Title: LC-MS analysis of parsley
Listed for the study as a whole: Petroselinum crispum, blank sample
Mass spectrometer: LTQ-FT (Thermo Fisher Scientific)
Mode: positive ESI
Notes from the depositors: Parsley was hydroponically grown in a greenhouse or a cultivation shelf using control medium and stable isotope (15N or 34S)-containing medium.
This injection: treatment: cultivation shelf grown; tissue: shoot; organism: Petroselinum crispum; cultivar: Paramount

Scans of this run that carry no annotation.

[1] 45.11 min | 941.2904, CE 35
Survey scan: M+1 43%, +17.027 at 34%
[441.3902:3938],
[447.0255:6333],
[472.9379:10000],
[508.9840:4048],
[531.1807:6060],
[551.5157:6133],
[583.9006:5342],
[616.7093:3730],
[656.8466:8716],
[712.1772:5522],
[760.6461:4600],
[767.7097:6851],
[807.2490:4651],
[836.7003:4092],
[856.7997:3796],
[924.4783:7017],
[925.7471:3730],
[926.8793:7607]

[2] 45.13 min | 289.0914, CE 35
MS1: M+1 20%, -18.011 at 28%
[84.9339:278],
[96.9249:353],
[102.9713:357],
[108.9961:2253],
[126.9370:10000],
[144.9943:7197],
[163.0907:383],
[186.9963:5444],
[202.9638:389],
[204.9758:565],
[230.1617:291],
[231.1251:315],
[243.1436:439],
[245.2619:351],
[253.0212:3413],
[259.1862:378],
[261.1266:399],
[271.1556:6230]

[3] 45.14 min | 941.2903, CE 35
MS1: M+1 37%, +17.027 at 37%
[308.3734:2739],
[351.2680:3145],
[407.1673:3005],
[528.1807:3103],
[659.2164:4553],
[705.3989:6167],
[726.7441:6899],
[751.4626:4695],
[766.4258:3821],
[780.5698:4192],
[857.2037:3557],
[898.8008:4980],
[900.0065:3076],
[910.1146:6670],
[910.7372:3132],
[916.0235:7188],
[918.0703:9448],
[924.4278:10000]

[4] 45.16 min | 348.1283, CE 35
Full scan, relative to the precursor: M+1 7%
[125.9822:3845],
[127.0065:373],
[145.0528:2566],
[149.9379:629],
[167.9994:2588],
[186.0155:1558],
[203.9989:3359],
[228.1305:483],
[246.1139:406],
[247.0145:2296],
[250.0764:363],
[268.1490:1130],
[270.1367:1176],
[286.1826:4543],
[288.1071:511],
[312.2214:2129],
[329.1426:5640],
[330.1430:10000]

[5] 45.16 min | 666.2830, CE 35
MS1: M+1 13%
[299.2385:645],
[315.1771:453],
[401.2372:465],
[464.3121:5342],
[465.3897:3110],
[490.2648:515],
[508.1581:1707],
[509.1101:868],
[585.1913:1348],
[586.3589:1053],
[603.3297:654],
[604.3563:810],
[621.3307:5605],
[622.3685:4536],
[629.1777:1135],
[630.2287:1238],
[647.3399:10000],
[648.3061:8955]

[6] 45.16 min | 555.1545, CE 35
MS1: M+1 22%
[162.9275:1318],
[197.2459:1035],
[211.1603:1045],
[306.9222:966],
[342.3608:1637],
[374.3383:1833],
[384.2967:1680],
[411.0425:1677],
[429.3055:817],
[431.3811:1970],
[437.2520:1031],
[501.0327:2864],
[513.6097:1848],
[518.6304:4033],
[519.2615:4507],
[527.4992:1815],
[536.8434:10000],
[537.5211:5742]

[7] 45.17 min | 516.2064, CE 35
[162.9585:5151],
[168.8406:338],
[186.8151:521],
[204.8628:357],
[216.9414:361],
[253.0579:771],
[270.3154:430],
[270.9272:2986],
[289.0322:10000],
[306.9495:8706],
[352.1781:654],
[392.3331:346],
[434.4280:448],
[470.3499:335],
[471.0334:791],
[472.3751:764],
[497.2671:1187],
[498.5401:475]

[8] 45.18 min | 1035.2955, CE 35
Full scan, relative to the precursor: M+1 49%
[475.4820:3806],
[478.2314:9023],
[518.9152:5557],
[527.1918:8906],
[733.5723:5127],
[786.6902:1716],
[845.1681:1592],
[867.5999:4443],
[872.3942:8135],
[888.8499:4753],
[944.3115:4924],
[992.8733:10000],
[1016.8629:6714],
[1017.6589:5088]

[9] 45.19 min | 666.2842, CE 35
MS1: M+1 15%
[299.1956:387],
[315.1721:563],
[401.2439:537],
[464.2821:5054],
[465.2522:2712],
[490.2062:460],
[508.1564:2034],
[509.2429:1121],
[585.2177:1247],
[586.3906:1234],
[603.2474:751],
[604.3597:784],
[621.3692:6934],
[622.4211:4946],
[629.2819:1132],
[630.4101:1140],
[647.3353:10000],
[648.3441:8618]

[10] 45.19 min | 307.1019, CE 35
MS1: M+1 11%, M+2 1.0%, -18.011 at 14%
[109.1202:2190],
[126.9730:2025],
[128.0670:3750],
[144.9838:1072],
[162.1867:2563],
[179.0767:2827],
[188.0863:3386],
[204.2373:1082],
[205.0771:6826],
[206.1221:6040],
[252.1552:1251],
[261.9477:3875],
[277.1256:3186],
[280.0401:2345],
[289.2181:10000],
[290.1659:8696],
[291.0478:2371],
[293.0803:8379]

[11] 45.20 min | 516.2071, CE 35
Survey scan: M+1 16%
[162.8879:4961],
[169.0580:406],
[187.1380:778],
[247.2366:461],
[253.0341:515],
[262.9334:310],
[271.3072:877],
[288.9036:10000],
[306.9470:8970],
[309.2302:681],
[319.2750:315],
[352.3822:348],
[387.0516:897],
[392.1917:1077],
[441.1605:331],
[471.1812:1024],
[498.0366:3687],
[499.1078:356]

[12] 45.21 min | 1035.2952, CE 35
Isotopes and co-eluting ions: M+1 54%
[391.4426:3660],
[470.1052:4055],
[575.4037:1355],
[645.7501:5771],
[647.1604:1057],
[697.6157:4958],
[718.5176:1445],
[733.6843:6138],
[854.1946:6650],
[867.4944:2253],
[872.1104:2244],
[902.3987:3804],
[953.7715:2230],
[990.7681:941],
[991.8740:3445],
[1007.3184:10000]

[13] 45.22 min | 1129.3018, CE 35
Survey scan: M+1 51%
[481.0566:1593],
[483.3804:8604],
[564.3873:6636],
[685.4789:2059],
[701.7023:3391],
[870.7559:7402],
[895.6895:4849],
[961.0092:5654],
[1054.8466:2986],
[1084.3694:5244],
[1085.2480:10000],
[1085.8755:3428]

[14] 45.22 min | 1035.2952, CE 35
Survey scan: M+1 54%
[402.1267:2896],
[511.4507:7827],
[623.2596:5249],
[647.4348:4143],
[670.4388:1164],
[678.8820:3574],
[756.2032:2585],
[804.4248:4043],
[836.0548:1914],
[854.1721:1777],
[855.4816:6250],
[859.9333:4443],
[874.0613:1727],
[910.4502:4805],
[921.6046:10000],
[964.7666:3813],
[1000.6400:2015],
[1008.0485:6973]

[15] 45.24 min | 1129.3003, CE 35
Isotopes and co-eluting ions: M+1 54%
[385.2642:1365],
[547.6104:1846],
[647.2775:1202],
[658.8002:2079],
[919.8094:1991],
[936.7025:4558],
[953.2219:1985],
[1001.4647:1002],
[1009.6553:1708],
[1029.7208:1200],
[1031.8801:10000]

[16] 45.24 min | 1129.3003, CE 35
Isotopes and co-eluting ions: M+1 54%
[674.4843:3198],
[915.6821:6191],
[919.0946:9834],
[933.8057:3025],
[1094.7723:2810],
[1111.3561:4663],
[1112.5228:10000]

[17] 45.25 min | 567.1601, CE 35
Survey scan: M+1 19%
[271.0988:10000],
[272.0669:9536],
[273.0640:7788],
[403.1705:288],
[404.1533:291],
[405.2426:436],
[433.1244:2135],
[434.2233:4116],
[435.2003:6270]

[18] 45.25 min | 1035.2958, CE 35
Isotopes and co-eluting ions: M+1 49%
[421.7932:8164],
[527.6085:1851],
[600.7653:5278],
[601.3705:3027],
[661.5309:3987],
[740.6589:4961],
[766.5718:928],
[809.3470:4480],
[835.9238:822],
[872.1510:2299],
[873.5699:3914],
[924.1503:6431],
[992.3247:1932],
[1006.6151:10000],
[1018.5415:819]

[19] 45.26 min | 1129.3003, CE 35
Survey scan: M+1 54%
[565.3134:1288],
[623.3602:9189],
[631.4326:7588],
[745.7308:4539],
[806.2739:4600],
[999.5243:6758],
[1070.6013:1519],
[1101.4226:1870],
[1112.5869:10000]

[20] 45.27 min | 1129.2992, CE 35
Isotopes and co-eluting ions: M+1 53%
[532.7498:3403],
[621.0342:5620],
[844.6237:9053],
[918.4375:8379],
[954.5048:5981],
[1004.6243:5317],
[1020.6820:7134],
[1065.6904:10000],
[1086.1862:2476],
[1097.9849:7178],
[1113.0336:5312]

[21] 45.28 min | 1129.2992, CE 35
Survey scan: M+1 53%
[374.3158:2019],
[462.4605:716],
[517.2202:1591],
[631.1742:10000],
[703.4573:1841],
[763.9476:1185],
[806.4560:561],
[817.7443:3230],
[884.8822:3472],
[930.9503:891],
[955.6572:1315],
[968.8652:1195],
[1070.8851:1301],
[1087.8127:2158],
[1109.0654:2805],
[1112.4980:4495],
[1113.3123:668]

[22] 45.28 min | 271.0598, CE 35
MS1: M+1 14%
[108.9160:300],
[119.1307:805],
[120.0816:268],
[121.0020:581],
[145.0325:1263],
[153.0764:10000],
[154.1008:729],
[163.1022:327],
[168.9363:422],
[175.0671:664],
[191.0711:298],
[203.0961:2549],
[225.1291:1819],
[229.0063:4841],
[235.1444:539],
[243.1086:773],
[251.9665:371],
[252.9743:2322]

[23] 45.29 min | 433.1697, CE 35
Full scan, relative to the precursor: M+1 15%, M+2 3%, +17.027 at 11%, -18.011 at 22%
[126.8536:363],
[139.0390:3894],
[145.0994:135],
[157.0392:1143],
[167.0848:1348],
[173.0441:1216],
[185.0657:1543],
[213.0339:146],
[231.0146:1349],
[259.0623:439],
[271.0724:10000],
[276.8780:822],
[319.2012:154],
[373.1678:615],
[387.3207:180],
[397.1368:643],
[414.7142:280],
[415.3330:1207]

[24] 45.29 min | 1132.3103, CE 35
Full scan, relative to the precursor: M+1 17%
[434.1628:895],
[491.4333:1511],
[599.2701:1198],
[776.0983:2113],
[788.1948:1243],
[867.6879:1814],
[956.7372:2480],
[1046.2668:1313],
[1079.7742:10000],
[1086.3655:6069]

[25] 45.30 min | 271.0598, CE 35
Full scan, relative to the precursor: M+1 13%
[97.0513:260],
[109.0293:236],
[119.0628:454],
[121.0204:937],
[126.9541:579],
[145.0844:1379],
[153.0021:10000],
[154.1517:246],
[171.1297:282],
[184.9719:473],
[202.9877:1149],
[215.2238:235],
[225.0463:2046],
[226.0847:357],
[229.0877:3574],
[235.1029:315],
[243.0656:395],
[253.1190:1456]

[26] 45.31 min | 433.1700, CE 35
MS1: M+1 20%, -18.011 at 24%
[124.9804:156],
[127.0596:304],
[139.0441:4578],
[144.9783:201],
[149.1364:147],
[157.0822:1578],
[167.0757:1111],
[173.0016:1715],
[184.9252:2417],
[231.0066:1379],
[249.0594:195],
[258.9950:603],
[271.0835:10000],
[276.9358:1055],
[373.2193:648],
[387.1713:217],
[397.1095:713],
[415.0442:1624]

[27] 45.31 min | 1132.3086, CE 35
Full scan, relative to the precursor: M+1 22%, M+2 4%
[417.3116:1543],
[446.2560:1797],
[623.0668:6831],
[688.1501:10000],
[764.4720:1993],
[778.3771:1514],
[863.4468:3103],
[871.7155:5200],
[883.9554:1053],
[900.0996:3181],
[916.2008:4199],
[1072.9312:5981],
[1092.7773:3354],
[1095.8685:1497],
[1104.8690:2795],
[1109.8168:959],
[1115.2939:5474]

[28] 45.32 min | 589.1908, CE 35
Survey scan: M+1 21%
[257.1697:1143],
[290.9742:1077],
[301.1599:2673],
[302.2280:982],
[311.2418:2483],
[322.9918:2429],
[377.2574:746],
[437.2402:1504],
[475.5338:720],
[505.1516:757],
[508.1046:1193],
[523.3211:1055],
[540.9997:1859],
[544.6478:1196],
[545.4631:724],
[559.2467:10000],
[570.3857:1046],
[571.2888:2854]

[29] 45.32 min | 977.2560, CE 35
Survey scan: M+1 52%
[414.6718:10000],
[471.2634:4656],
[512.2607:4648],
[602.9876:3977],
[695.4707:2146],
[812.5516:4202],
[845.5308:7593],
[932.6794:3772],
[934.0876:3337]

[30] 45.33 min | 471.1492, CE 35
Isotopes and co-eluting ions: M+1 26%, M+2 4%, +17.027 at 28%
[165.0502:916],
[179.1433:806],
[205.1996:1862],
[223.1703:10000],
[235.2765:509],
[288.9063:641],
[308.8492:1084],
[311.2075:461],
[325.3081:421],
[336.9497:754],
[343.3652:615],
[399.6801:451],
[409.3075:428],
[427.1937:2827],
[435.0722:532],
[441.6627:428],
[452.3599:1805],
[453.1128:2092]

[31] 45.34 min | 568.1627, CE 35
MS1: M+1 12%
[271.1009:7979],
[272.0795:10000],
[273.0536:8408],
[274.2031:3975],
[393.2528:101],
[394.3621:109],
[403.2650:251],
[404.1311:211],
[405.3050:461],
[406.1832:439],
[433.1181:1151],
[434.1200:3069],
[435.1317:6538],
[436.1899:4626]

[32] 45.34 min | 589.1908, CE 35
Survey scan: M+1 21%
[186.9373:4070],
[288.2700:5938],
[292.9717:5630],
[311.1340:8823],
[318.1782:4485],
[323.1569:7310],
[427.4090:4285],
[437.2927:6138],
[456.0211:7373],
[463.2823:4265],
[487.5058:5391],
[495.0314:4207],
[523.3214:4480],
[541.2305:5430],
[543.9801:5474],
[545.6858:8569],
[559.2534:10000],
[571.2141:4541]

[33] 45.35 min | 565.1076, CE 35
[271.0543:10000],
[403.1986:290],
[433.1702:4109]

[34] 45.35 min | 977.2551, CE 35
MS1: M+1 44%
[634.1356:2847],
[795.7870:3010],
[959.3857:10000]

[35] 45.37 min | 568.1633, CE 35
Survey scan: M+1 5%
[271.0859:7632],
[272.0875:10000],
[273.0780:8169],
[274.1499:3240],
[380.2498:101],
[403.1683:120],
[404.2425:412],
[405.3240:580],
[406.1578:436],
[433.2006:1769],
[434.1659:2264],
[435.1212:6899],
[436.1805:5229],
[477.1711:113]

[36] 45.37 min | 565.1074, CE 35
[271.0753:10000],
[403.2253:290],
[433.0948:4270]

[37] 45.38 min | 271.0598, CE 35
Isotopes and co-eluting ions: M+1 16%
[119.0134:786],
[119.8433:458],
[120.9646:755],
[127.9575:696],
[144.9150:1466],
[145.8810:2861],
[153.0284:10000],
[154.0397:8064],
[155.0538:1145],
[186.1192:450],
[198.1529:828],
[204.0911:1649],
[225.1205:579],
[225.9986:4036],
[229.0235:1122],
[230.1325:7308],
[244.1224:1509],
[253.1691:524]

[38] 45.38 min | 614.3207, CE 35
[353.2781:9868],
[410.2941:3284],
[450.5056:9214],
[478.3058:9678],
[499.5319:6035],
[511.3340:5542],
[552.5018:10000],
[569.2559:3105],
[576.9108:2119],
[587.4957:8677],
[595.2452:6099],
[596.0302:2291]

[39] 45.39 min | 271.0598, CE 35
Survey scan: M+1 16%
[119.1143:1771],
[121.0483:1438],
[144.9340:2552],
[145.9019:2026],
[153.0093:10000],
[154.0638:8350],
[154.9630:1462],
[175.1982:437],
[203.1137:1626],
[204.0412:2906],
[212.1561:636],
[225.9772:4356],
[229.0485:1994],
[230.1346:4143],
[231.0714:531],
[244.1272:1652],
[248.1126:943],
[254.2114:1860]

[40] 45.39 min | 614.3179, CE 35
[249.1746:1677],
[259.1750:2413],
[286.1177:2952],
[298.1844:3840],
[304.2709:2324],
[356.3474:2896],
[393.3608:4602],
[432.2454:3516],
[450.2474:2590],
[452.2675:7061],
[468.0103:3521],
[538.5006:8833],
[539.3839:3813],
[556.6959:4363],
[569.3378:2976],
[595.5070:10000],
[596.2166:5869],
[598.4681:5806]

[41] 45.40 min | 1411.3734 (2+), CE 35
[405.4628:9780],
[1048.2788:7539],
[1184.1072:8618],
[1204.1962:10000],
[1274.5837:8735],
[1413.7600:1520]

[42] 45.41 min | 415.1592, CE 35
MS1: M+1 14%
[149.0591:1290],
[165.9442:604],
[167.1176:2332],
[191.1842:566],
[211.1465:546],
[229.2365:570],
[275.2885:677],
[289.1321:1525],
[293.0862:777],
[337.1914:1498],
[349.3659:1023],
[354.9565:604],
[367.2329:908],
[371.2744:1487],
[379.1615:2377],
[385.2890:1636],
[387.3426:633],
[397.0552:10000]

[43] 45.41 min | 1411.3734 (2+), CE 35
[1141.2704:10000],
[1211.1188:9219],
[1323.1821:6831],
[1392.5540:3342]

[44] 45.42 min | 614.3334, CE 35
[268.1029:4175],
[291.1498:1492],
[333.3882:832],
[351.1179:1584],
[419.2965:1958],
[432.2426:9058],
[450.2172:10000],
[456.0967:4060],
[495.5322:2007],
[500.3766:1163],
[510.5457:3025],
[539.4935:1718],
[553.6113:1362],
[566.9911:1054],
[569.3428:1263],
[595.2769:1600],
[596.4517:8970],
[597.3860:886]

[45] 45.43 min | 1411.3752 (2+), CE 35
[1044.2294:10000],
[1213.1670:9056]

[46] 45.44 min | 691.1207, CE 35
[270.1277:8887],
[270.7336:2280],
[283.0663:2971],
[289.2456:1276],
[311.2424:1473],
[384.2677:1096],
[396.8399:1534],
[402.2362:4128],
[420.2404:10000],
[464.0640:818],
[528.4734:4751],
[547.6794:962],
[551.5445:816],
[558.3205:5269],
[559.1004:1310],
[582.0081:1353],
[660.9074:1531],
[673.5384:1132]

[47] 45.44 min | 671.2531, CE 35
[364.2899:6357],
[385.2137:2144],
[447.1621:5815],
[459.5527:1715],
[574.7867:3381],
[595.3665:2273],
[613.7537:3052],
[634.7875:2157],
[653.3461:10000]

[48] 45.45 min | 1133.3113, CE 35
[395.1665:850],
[607.2816:1862],
[652.5746:1772],
[683.6790:402],
[822.3082:461],
[828.6613:671],
[849.1859:1584],
[853.0903:881],
[900.6416:616],
[947.4407:879],
[1033.3381:1777],
[1034.7839:551],
[1073.9629:872],
[1114.0984:1472],
[1117.2141:10000]

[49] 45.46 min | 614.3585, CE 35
[233.2206:359],
[268.2353:3027],
[286.8008:689],
[291.2141:355],
[431.9055:2111],
[434.2613:4539],
[450.2277:8374],
[455.2578:1327],
[468.2176:2039],
[479.2750:759],
[490.8400:952],
[528.0330:503],
[538.3327:2262],
[556.5750:1073],
[558.5193:2786],
[582.4051:807],
[596.2154:10000],
[597.0428:1393]

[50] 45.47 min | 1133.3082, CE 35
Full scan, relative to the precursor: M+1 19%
[556.4498:4353],
[604.1938:2710],
[607.4358:3816],
[682.2329:5967],
[809.6364:2847],
[822.5870:8677],
[863.6648:3403],
[864.7043:6182],
[879.3833:3191],
[952.6840:2805],
[1038.0837:6743],
[1052.8678:3611],
[1072.7769:3206],
[1089.3308:5361],
[1097.6067:4307],
[1100.4086:4285],
[1110.3948:10000],
[1114.7083:3352]

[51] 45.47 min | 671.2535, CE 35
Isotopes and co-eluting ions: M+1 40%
[256.1088:1788],
[422.1895:3533],
[427.9935:2551],
[604.2917:1133],
[613.7003:10000],
[643.6960:1461]

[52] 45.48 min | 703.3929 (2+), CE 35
[341.2499:771],
[371.4171:796],
[594.0565:1516],
[602.5351:986],
[641.2528:643],
[644.9881:1362],
[650.0291:5781],
[659.0856:10000],
[694.9904:555],
[726.6907:610],
[815.5527:1058],
[818.5114:2006],
[946.6009:3120],
[952.5457:1522],
[1065.6809:797],
[1075.7083:2710],
[1188.6536:566],
[1203.7068:3240]

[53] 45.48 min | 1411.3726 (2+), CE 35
[1375.3353:6099],
[1413.5762:7227],
[1504.1624:10000]

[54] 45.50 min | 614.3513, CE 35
[315.2623:2106],
[326.3832:1993],
[408.1617:8540],
[411.4690:1199],
[414.3712:5293],
[419.2344:2598],
[432.2264:4438],
[434.4319:10000],
[450.1996:6509],
[451.2621:3438],
[457.1450:2131],
[469.4639:4421],
[563.4887:3042],
[567.6751:4810],
[571.4834:4822],
[580.4759:7769],
[595.4578:1816],
[596.4614:5503]

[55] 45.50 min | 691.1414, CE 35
[246.0700:1024],
[252.1288:1919],
[258.2277:729],
[270.1816:10000],
[271.2006:1024],
[288.2784:3218],
[384.3032:1959],
[402.3981:2952],
[408.6786:854],
[420.4035:5845],
[490.5859:689],
[510.1628:652],
[528.5311:2139],
[540.1926:4189],
[558.3682:2771],
[559.1780:712],
[601.3298:605],
[672.1603:986]

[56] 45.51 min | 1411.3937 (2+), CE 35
[801.6641:3633],
[1145.6289:4670],
[1180.0577:10000],
[1413.5787:7920]

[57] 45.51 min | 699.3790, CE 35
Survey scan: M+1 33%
[325.0174:1661],
[343.2716:1519],
[351.1509:2883],
[405.3275:2045],
[452.8318:1202],
[458.9819:1570],
[502.4817:2781],
[534.4307:2534],
[536.2966:1484],
[537.3066:1833],
[565.9758:2734],
[567.1794:1193],
[584.1774:2097],
[625.2634:2795],
[631.5612:2515],
[639.0750:1541],
[674.9834:3601],
[681.1795:10000]

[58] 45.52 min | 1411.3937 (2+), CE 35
[1128.8362:10000],
[1262.8301:5083],
[1351.5271:9351]

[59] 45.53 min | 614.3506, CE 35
[252.0488:555],
[273.3058:1010],
[286.3364:1721],
[295.2377:1566],
[316.1931:520],
[432.3877:1384],
[434.2645:10000],
[444.3448:516],
[446.8923:448],
[450.2569:5273],
[452.5539:949],
[469.3015:1186],
[470.5617:1870],
[540.7564:1030],
[551.2431:2228],
[571.6038:2712],
[595.3741:1754],
[596.3757:6367]

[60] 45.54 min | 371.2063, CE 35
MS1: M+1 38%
[118.9626:3806],
[159.1387:2502],
[189.1833:5938],
[219.2296:3320],
[267.1797:2815],
[307.2491:3665],
[311.3642:2664],
[325.0607:6982],
[326.1824:5005],
[327.2711:4648],
[327.9658:5898],
[329.9575:7856],
[341.3119:6265],
[343.8206:2996],
[353.3366:10000],
[356.2212:4099],
[357.1028:2656],
[358.0448:3152]

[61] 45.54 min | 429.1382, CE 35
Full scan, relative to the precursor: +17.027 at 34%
[172.9924:3911],
[204.9910:5420],
[217.1411:1337],
[223.0784:2766],
[247.1337:4316],
[263.1586:999],
[267.1026:2166],
[289.1677:3223],
[307.2620:1777],
[308.2493:1481],
[367.2444:1089],
[374.9668:1729],
[385.3463:2126],
[392.8673:9185],
[401.4173:1061],
[410.4975:10000],
[411.2436:7642],
[412.9355:1100]

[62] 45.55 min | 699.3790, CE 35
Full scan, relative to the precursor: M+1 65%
[378.4241:4565],
[403.2377:3357],
[404.3046:4575],
[405.3104:10000],
[469.2711:2471],
[506.7719:3181],
[523.3364:8721],
[535.5181:4431],
[567.0964:5107],
[583.9329:7378],
[595.3134:4502],
[637.6317:2905],
[639.4095:3450],
[646.3364:7822],
[655.3757:4717],
[662.9140:2372],
[667.0880:6299],
[681.4916:6567]

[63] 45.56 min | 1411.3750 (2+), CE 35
[989.6233:2412],
[1066.3945:10000],
[1277.8135:3467],
[1350.0339:3176],
[1392.6882:5464],
[1736.6515:1495]

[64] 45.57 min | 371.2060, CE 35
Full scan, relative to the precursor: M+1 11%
[133.0296:4363],
[151.9850:1547],
[199.9499:2147],
[200.9254:3186],
[255.2283:2245],
[282.2800:6260],
[300.8900:1931],
[309.1094:1746],
[325.0367:4338],
[327.1549:1644],
[329.2797:1038],
[339.0599:1342],
[340.1338:1237],
[354.2013:10000],
[356.1784:8989],
[356.9522:2246]

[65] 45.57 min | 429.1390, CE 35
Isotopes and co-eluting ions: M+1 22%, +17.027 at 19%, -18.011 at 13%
[173.0626:1350],
[181.1477:2769],
[205.0079:5044],
[223.0462:2783],
[228.1473:1011],
[247.0848:4705],
[267.3183:3733],
[289.1705:2085],
[297.1638:1252],
[363.1106:1123],
[366.2959:1703],
[369.2221:999],
[370.3665:1467],
[375.2030:3088],
[392.8676:10000],
[401.2831:1226],
[410.4511:6191],
[411.3550:2136]

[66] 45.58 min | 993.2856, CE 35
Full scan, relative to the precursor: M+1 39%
[647.5096:3647],
[773.7820:10000],
[861.3844:1370],
[917.1788:4594],
[957.5841:2446],
[960.4174:5750]

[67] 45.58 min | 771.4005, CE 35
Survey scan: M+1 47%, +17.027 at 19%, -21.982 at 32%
[328.7275:1721],
[417.9673:6709],
[487.3632:1831],
[517.5400:2208],
[545.5193:1383],
[564.3515:3037],
[590.4332:1449],
[591.0449:1499],
[638.2902:2866],
[650.7604:1669],
[661.5955:2328],
[667.6473:3799],
[691.1125:4517],
[724.8089:10000],
[727.5102:1617],
[733.4576:2097],
[752.7914:4209],
[753.6887:9385]

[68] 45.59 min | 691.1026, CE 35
[270.1688:8081],
[271.0934:2209],
[288.2140:4939],
[301.2209:1816],
[347.7022:800],
[360.8146:586],
[384.2303:2115],
[402.2203:2617],
[420.3312:10000],
[457.4154:1801],
[525.8948:590],
[528.5450:2372],
[540.4388:2861],
[555.5085:684],
[558.2717:4001],
[628.5229:978],
[672.1833:2883],
[673.4902:2971]

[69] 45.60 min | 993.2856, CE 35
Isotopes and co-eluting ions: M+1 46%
[344.0116:4006],
[367.1949:2747],
[429.0920:5098],
[464.4131:2590],
[677.3472:5303],
[699.1774:2115],
[723.9395:10000],
[793.2329:6714],
[830.4701:1793],
[863.4180:6362],
[974.3367:5288],
[975.2327:2114],
[976.0222:8589]

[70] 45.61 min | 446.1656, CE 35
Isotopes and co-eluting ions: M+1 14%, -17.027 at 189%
[153.0926:918],
[173.1108:1379],
[181.1409:1481],
[189.1220:786],
[205.0624:5674],
[223.1429:2935],
[230.9635:314],
[247.0140:3198],
[271.1150:310],
[289.1133:1528],
[324.1418:302],
[357.2372:424],
[375.0661:410],
[393.0631:8496],
[410.9247:4773],
[428.2973:1400],
[428.9651:10000],
[429.9875:321]

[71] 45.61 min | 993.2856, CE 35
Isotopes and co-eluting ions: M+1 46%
[439.3788:2773],
[587.2478:2485],
[623.1780:4841],
[669.5386:3757],
[682.0928:7261],
[729.2945:2379],
[783.1741:5283],
[786.5690:6914],
[790.3641:7197],
[791.9131:7158],
[814.5675:3704],
[844.4742:7173],
[854.0452:2996],
[884.9344:3630],
[898.7220:10000],
[945.2877:2622],
[971.5479:4575],
[975.4530:3704]

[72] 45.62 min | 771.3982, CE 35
[257.1091:3821],
[271.2789:4614],
[301.3430:4346],
[341.2197:2229],
[468.6903:4373],
[539.5363:3242],
[561.3973:1989],
[565.2485:2449],
[637.2850:2468],
[639.4390:4287],
[675.3058:2272],
[709.0038:4673],
[709.7630:2350],
[716.0265:2595],
[739.8315:3643],
[743.7609:2028],
[753.4835:10000],
[754.3059:2542]

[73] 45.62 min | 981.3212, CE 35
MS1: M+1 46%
[326.1384:2275],
[439.2959:2756],
[588.8422:5400],
[595.2556:1669],
[637.6453:1447],
[650.5100:1318],
[655.6292:1313],
[677.5777:3125],
[789.0568:3052],
[849.6818:2612],
[852.4047:1421],
[885.3608:1448],
[894.8818:10000],
[946.5720:1544],
[949.5718:2771],
[961.9735:3757],
[962.6945:6602],
[971.6929:1456]

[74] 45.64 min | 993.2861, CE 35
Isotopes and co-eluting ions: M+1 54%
[416.4446:2852],
[505.3439:2805],
[641.5999:6792],
[647.4824:3352],
[709.7750:1869],
[763.5770:3662],
[783.4290:2646],
[786.7112:4658],
[797.2354:4033],
[814.4921:2949],
[828.8917:10000],
[861.3748:2064],
[929.0686:1998],
[931.4036:2279],
[932.6685:4019],
[945.7009:9438],
[949.3799:4751],
[976.2194:6523]
